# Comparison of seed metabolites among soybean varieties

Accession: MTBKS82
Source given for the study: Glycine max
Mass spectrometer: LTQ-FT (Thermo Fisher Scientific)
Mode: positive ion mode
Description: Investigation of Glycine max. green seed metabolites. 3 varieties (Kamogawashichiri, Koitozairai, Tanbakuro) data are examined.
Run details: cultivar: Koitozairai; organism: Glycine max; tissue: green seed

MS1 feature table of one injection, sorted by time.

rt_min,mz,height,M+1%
21.72,521.111,2.6e3,-
21.72,811.920,2.6e3,-
21.72,304.638,1.0e3,-
21.72,811.463,9.0e2,-
21.76,1123.678,4.4e3,-
21.76,612.208,1.1e3,-
21.80,567.135,2.6e3,-
21.80,540.947,2.4e3,-
21.84,460.211,2.5e3,-
21.84,376.019,2.1e3,-
21.84,584.160,2.0e3,-
21.84,380.042,1.3e3,-
21.84,304.641,1.3e3,-
21.84,810.327,1.2e3,-
21.88,249.206,1.8e3,-
21.88,784.954,1.7e3,-
21.88,198.186,1.1e3,-
21.88,405.197,8.6e2,-
21.93,1010.445,4.6e3,-
21.93,1140.657,3.9e3,54
21.93,609.256,3.3e3,-
21.93,476.207,1.8e3,-
21.93,537.124,1.3e3,-
21.93,810.899,1.2e3,-
21.97,378.016,2.2e3,-
21.97,1119.693,2.2e3,-
21.97,304.634,1.4e3,-
22.01,495.113,3.0e3,-
22.01,512.140,2.6e3,-
22.01,503.128,2.2e3,-
22.01,503.136,2.0e3,-
22.01,254.066,1.8e3,-
22.01,1102.751,1.4e3,-
22.01,810.962,1.3e3,-
22.01,611.288,1.0e3,-
22.01,1119.557,8.7e2,-
22.01,376.053,7.7e2,-
22.06,639.174,3.7e3,-
22.06,639.201,1.7e3,-
22.06,1102.788,1.4e3,-
